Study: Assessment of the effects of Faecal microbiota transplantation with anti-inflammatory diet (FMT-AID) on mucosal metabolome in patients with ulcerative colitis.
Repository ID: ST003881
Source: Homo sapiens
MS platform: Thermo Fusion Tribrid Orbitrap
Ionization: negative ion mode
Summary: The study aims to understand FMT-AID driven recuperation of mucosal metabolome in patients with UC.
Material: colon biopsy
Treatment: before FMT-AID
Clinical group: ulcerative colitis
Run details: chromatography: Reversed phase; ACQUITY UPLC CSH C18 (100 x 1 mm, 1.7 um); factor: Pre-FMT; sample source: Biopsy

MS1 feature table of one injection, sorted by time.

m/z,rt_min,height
160.0615,2.68,7.3e3
456.9902,2.71,1.0e4
219.0776,2.71,8.6e3
196.8851,2.71,7.4e3
157.9008,2.73,3.1e4
142.9961,2.73,2.9e4
232.9446,2.73,1.1e4
123.0279,2.73,6.8e3
166.0589,2.73,6.5e3
214.0487,2.76,2.0e4
258.9162,2.76,1.3e4
73.9704,2.76,1.3e4
208.9317,2.76,8.3e3
243.9471,2.76,7.6e3
174.0230,2.79,3.4e4
184.9857,2.79,2.5e4
186.9037,2.79,2.3e4
142.9137,2.79,1.3e4
168.0301,2.79,7.5e3
196.9410,2.79,7.5e3
201.1133,2.79,7.3e3
142.9531,2.79,6.7e3
194.0458,2.79,6.4e3
91.0128,2.82,4.2e4
246.1096,2.82,1.4e4
251.9383,2.82,9.1e3
222.0409,2.82,8.7e3
95.0249,2.82,8.3e3
155.8740,2.82,8.2e3
187.8887,2.82,7.9e3
102.9331,2.82,7.8e3
240.9030,2.82,6.8e3
202.9157,2.82,6.7e3
91.0132,2.85,2.8e4
180.9125,2.85,8.7e3
235.9446,2.85,8.7e3
170.9414,2.85,8.0e3
267.0811,2.85,7.2e3
139.0148,2.85,6.9e3
606.0748,2.85,6.9e3
198.9364,2.88,5.7e4
239.0675,2.88,4.5e4
242.0106,2.88,2.7e4
328.0901,2.88,2.1e4
391.9005,2.88,2.0e4
162.8933,2.88,1.8e4
365.0505,2.88,1.7e4
281.9502,2.88,1.1e4
465.0190,2.88,1.1e4
490.8174,2.88,9.3e3
161.8940,2.88,8.6e3
112.0039,2.88,8.4e3
313.0792,2.88,8.0e3
267.0647,2.88,7.8e3
174.0772,2.88,7.7e3
311.8336,2.88,7.4e3
267.0262,2.88,7.3e3
418.0596,2.88,6.9e3
360.9709,2.91,4.7e4
330.0694,2.91,2.6e4
133.0505,2.91,2.5e4
197.0317,2.91,1.7e4
383.0846,2.91,1.2e4
229.0831,2.91,1.1e4
326.0567,2.91,1.1e4
318.0613,2.91,9.5e3
232.9351,2.91,8.3e3
461.9786,2.91,7.9e3
267.1212,2.91,7.5e3
263.0709,2.91,7.1e3
171.0274,2.94,4.2e4
350.0720,2.94,3.2e4
403.0485,2.94,3.2e4
303.0836,2.94,2.8e4
232.9980,2.94,1.7e4
247.9626,2.94,1.3e4
387.0232,2.94,1.1e4
535.1546,2.94,1.1e4
101.0050,2.94,8.5e3
123.9463,2.94,8.5e3
277.9368,2.94,7.8e3
268.0710,2.97,2.7e4
89.0334,2.97,2.1e4
76.0119,2.97,1.8e4
365.0411,2.97,1.7e4
417.1742,2.97,1.7e4
325.0324,2.97,1.2e4
283.9028,2.97,9.3e3
139.0399,2.97,8.5e3
385.0095,2.97,8.1e3
128.0715,2.97,6.6e3
106.0225,2.97,6.5e3
411.9962,3.00,3.8e4
397.0316,3.00,3.2e4
309.0223,3.00,1.2e4
284.0212,3.00,1.1e4
267.0821,3.00,1.1e4
479.9835,3.00,9.9e3
184.8897,3.00,8.9e3
171.1026,3.00,8.6e3
307.0339,3.00,7.4e3
190.9284,3.03,6.6e4
196.9854,3.03,1.5e4
305.0475,3.03,1.4e4
471.0360,3.03,7.3e3
233.9309,3.06,3.4e4
173.9261,3.06,2.8e4
204.9667,3.06,1.6e4
232.0287,3.06,1.1e4
309.8702,3.06,1.1e4
116.9314,3.06,7.7e3
113.0606,3.06,7.0e3
161.0454,3.09,1.2e5
207.0682,3.09,1.1e4
286.9085,3.09,7.7e3
579.0275,3.09,6.8e3
190.0721,3.12,4.6e4
207.0147,3.12,4.2e4
127.0148,3.12,3.4e4
179.9362,3.12,2.2e4
173.0067,3.12,2.1e4
104.0207,3.12,2.0e4
181.0367,3.12,1.7e4
325.0655,3.12,1.4e4
279.0600,3.12,1.4e4
399.0101,3.12,1.1e4
171.9469,3.12,9.3e3
322.8869,3.12,9.0e3
98.9557,3.15,3.4e4
146.9385,3.15,3.2e4
225.8973,3.15,2.7e4
146.9232,3.15,2.6e4
369.0218,3.15,1.4e4
219.9312,3.15,1.0e4
150.0262,3.15,9.5e3
146.0458,3.15,8.2e3
85.0293,3.15,6.4e3
346.0560,3.18,9.8e4
633.1271,3.18,3.7e4
248.9189,3.18,1.4e4
361.0908,3.18,1.3e4
163.9413,3.18,1.3e4
286.9699,3.18,1.1e4
203.9364,3.18,7.9e3
169.0506,3.18,7.4e3
164.9474,3.21,6.3e4
91.0129,3.21,4.0e4
186.9295,3.21,2.7e4
89.0336,3.21,1.9e4
260.9164,3.21,1.9e4
205.9327,3.21,1.7e4
248.9001,3.21,1.7e4
655.1092,3.21,1.2e4
254.9171,3.21,1.1e4
359.8526,3.21,8.9e3
403.8786,3.21,8.8e3
291.8652,3.24,1.3e4
159.8938,3.24,1.3e4
422.9414,3.24,1.1e4
221.0304,3.24,8.4e3
184.9930,3.24,6.8e3
353.8961,3.27,3.0e4
261.8511,3.27,2.0e4
304.1516,3.27,1.5e4
196.9851,3.27,1.3e4
231.0988,3.27,1.2e4
199.0724,3.27,1.2e4
237.9304,3.27,1.0e4
328.9039,3.27,1.0e4
390.9815,3.27,9.8e3
226.9661,3.27,7.4e3
240.8709,3.27,6.8e3
102.9486,3.27,6.7e3
218.0671,3.30,1.1e5
226.9181,3.30,3.3e4
421.8837,3.30,9.8e3
437.8486,3.30,9.2e3
359.8712,3.30,9.2e3
234.9774,3.30,8.5e3
201.1245,3.30,7.9e3
262.9119,3.30,7.3e3
536.8230,3.30,7.1e3
385.8737,3.30,6.8e3
91.0129,3.33,4.4e4
404.1789,3.33,2.2e4
241.8921,3.33,1.4e4
148.9187,3.33,1.3e4
190.8884,3.33,1.2e4
236.9266,3.33,1.2e4
428.9584,3.33,9.7e3
242.1763,3.33,9.6e3
164.8954,3.33,9.5e3
163.8973,3.33,9.4e3
246.9680,3.33,8.4e3
166.9750,3.33,6.8e3
268.8685,3.33,6.6e3
285.9087,3.36,1.1e5
89.0147,3.36,2.2e4
125.0355,3.36,1.1e4
162.9337,3.36,1.1e4
98.9642,3.36,8.5e3
414.0436,3.36,8.4e3
112.9876,3.36,7.0e3
132.8677,3.36,6.5e3
90.9936,3.39,4.5e4
241.8827,3.39,3.1e4
264.1372,3.39,2.5e4
309.1094,3.39,7.7e3
199.0013,3.39,7.3e3
215.8686,3.39,6.9e3
443.8656,3.39,6.8e3
371.9011,3.41,2.5e4
275.9187,3.41,1.8e4
233.9469,3.41,1.7e4
177.0214,3.41,1.0e4
227.8944,3.41,1.0e4
320.8865,3.41,7.6e3
200.0564,3.41,7.2e3
424.8183,3.41,7.1e3
316.9481,3.44,2.6e4
219.0776,3.44,2.4e4
372.9015,3.44,2.0e4
160.8926,3.44,1.3e4
102.9332,3.44,9.3e3
259.9339,3.44,8.2e3
159.1026,3.44,8.1e3
368.9995,3.47,9.6e4
339.9923,3.47,3.8e4
307.8907,3.47,2.4e4
404.0150,3.47,2.3e4
383.1144,3.47,2.2e4
305.0182,3.47,1.5e4
425.9970,3.47,1.3e4
372.9741,3.47,9.8e3
440.9615,3.47,9.3e3
316.8875,3.47,8.3e3
391.0163,3.47,7.5e3
342.0444,3.50,1.2e5
161.9356,3.50,3.9e4
257.9137,3.50,3.3e4
184.9159,3.50,3.0e4
378.9186,3.50,2.9e4
418.9796,3.50,2.0e4
352.8538,3.50,1.8e4
292.1404,3.50,1.5e4
375.8781,3.50,1.4e4
196.9853,3.50,1.3e4
376.0864,3.50,1.2e4
143.9328,3.50,1.2e4
208.9344,3.50,1.1e4
101.9407,3.50,1.1e4
173.5395,3.50,1.1e4
356.8308,3.50,9.8e3
188.8876,3.50,8.7e3
437.9061,3.50,8.6e3
169.0869,3.50,8.6e3
508.8766,3.50,7.6e3
286.9084,3.50,7.1e3
304.9141,3.53,3.9e4
205.9359,3.53,2.1e4
410.0319,3.53,2.1e4
418.0971,3.53,1.8e4
291.8838,3.53,1.5e4
304.0342,3.53,1.4e4
418.0300,3.53,1.4e4
228.9967,3.53,1.1e4
156.0301,3.53,9.7e3
239.9031,3.56,1.0e5
192.9288,3.56,5.5e4
274.1410,3.56,1.4e4
197.9024,3.56,1.3e4
162.9336,3.56,1.2e4
126.0195,3.56,1.2e4
201.0881,3.56,1.0e4
142.9289,3.56,8.9e3
299.9192,3.56,8.8e3
227.0674,3.59,2.9e4
429.1265,3.59,2.8e4
263.0442,3.59,2.0e4
209.9269,3.59,1.3e4
419.9882,3.59,1.2e4
384.9356,3.59,9.1e3
158.8930,3.59,8.8e3
211.0976,3.59,8.4e3
187.1088,3.59,8.2e3
145.9307,3.62,1.1e5
273.0730,3.62,7.1e4
310.9312,3.62,6.4e4
365.8839,3.62,2.4e4
290.0632,3.62,1.6e4
266.0897,3.62,1.4e4
288.1203,3.62,1.1e4
243.9470,3.62,9.6e3
326.9036,3.62,7.4e3
128.0715,3.62,6.9e3
420.8413,3.62,6.9e3
169.0506,3.62,6.5e3
303.9137,3.65,4.5e4
203.0197,3.65,4.3e4
170.0458,3.65,1.6e4
308.0890,3.65,1.5e4
446.9061,3.65,1.3e4
160.9391,3.65,1.1e4
237.9078,3.65,8.6e3
221.0820,3.65,8.1e3
283.9028,3.65,8.1e3
240.9029,3.65,7.6e3
385.8678,3.65,6.8e3
335.8911,3.68,4.9e4
376.1364,3.68,2.8e4
440.8891,3.68,1.4e4
363.0350,3.68,1.1e4
232.9148,3.68,1.0e4
370.0029,3.68,8.8e3
433.8717,3.68,8.4e3
385.8737,3.68,6.8e3
251.0787,3.71,6.5e4
91.0050,3.71,4.3e4
91.0128,3.71,3.5e4
237.0882,3.71,1.9e4
379.0567,3.71,1.7e4
325.8623,3.71,1.1e4
369.8611,3.71,1.0e4
397.1731,3.71,9.7e3
143.9351,3.71,8.6e3
252.9035,3.71,7.8e3
325.9012,3.71,7.2e3
187.9419,3.71,6.8e3
282.0056,3.74,2.3e4
191.0561,3.74,1.8e4
289.8855,3.74,1.5e4
174.0020,3.74,9.4e3
316.1516,3.74,7.8e3
441.1993,3.74,7.2e3
127.0035,3.74,7.0e3
112.9723,3.74,6.8e3
160.0614,3.77,5.3e4
451.1208,3.77,4.4e4
237.0916,3.77,2.1e4
292.1040,3.77,9.7e3
173.0091,3.77,9.5e3
408.1527,3.77,8.4e3
302.0663,3.80,6.1e4
329.0853,3.80,5.3e4
90.9939,3.80,4.1e4
137.0355,3.80,8.2e3
303.0836,3.83,6.7e4
411.1887,3.83,3.8e4
317.0992,3.83,2.6e4
186.0771,3.83,1.9e4
384.0329,3.83,1.2e4
359.1574,3.83,1.1e4
175.0247,3.83,8.1e3
282.1461,3.83,8.0e3
135.9019,3.83,6.4e3
331.1625,3.86,7.7e4
196.9855,3.86,2.1e4
154.9751,3.86,1.6e4
304.1517,3.86,1.1e4
212.9976,3.86,1.1e4
166.0590,3.86,8.8e3
182.0458,3.89,5.7e4
147.0662,3.89,4.1e4
91.0127,3.89,3.9e4
267.0246,3.89,2.8e4
294.1098,3.89,1.6e4
252.1468,3.89,1.3e4
268.0711,3.92,1.2e5
411.9961,3.92,1.2e5
403.0485,3.92,9.7e4
557.1365,3.92,9.3e4
365.0410,3.92,6.2e4
326.0566,3.92,5.4e4
385.0095,3.92,4.8e4
365.0505,3.92,4.5e4
313.0792,3.92,3.8e4
357.1054,3.92,3.7e4
465.0190,3.92,3.6e4
461.9787,3.92,2.5e4
387.0230,3.92,2.5e4
625.1240,3.92,2.5e4
366.9988,3.92,2.5e4
479.9836,3.92,2.4e4
380.0520,3.92,2.0e4
280.0942,3.92,1.9e4
352.0513,3.92,1.7e4
406.9914,3.92,1.7e4
66.7682,3.92,1.5e4
533.0066,3.92,1.4e4
343.0897,3.92,1.3e4
387.0322,3.92,1.3e4
379.0874,3.92,1.0e4
630.1324,3.92,9.7e3
293.0702,3.92,9.3e3
501.9656,3.92,8.3e3
550.1655,3.95,1.1e5
267.0652,3.95,6.6e4
399.1160,3.95,5.1e4
318.0612,3.95,4.0e4
267.0259,3.95,3.8e4
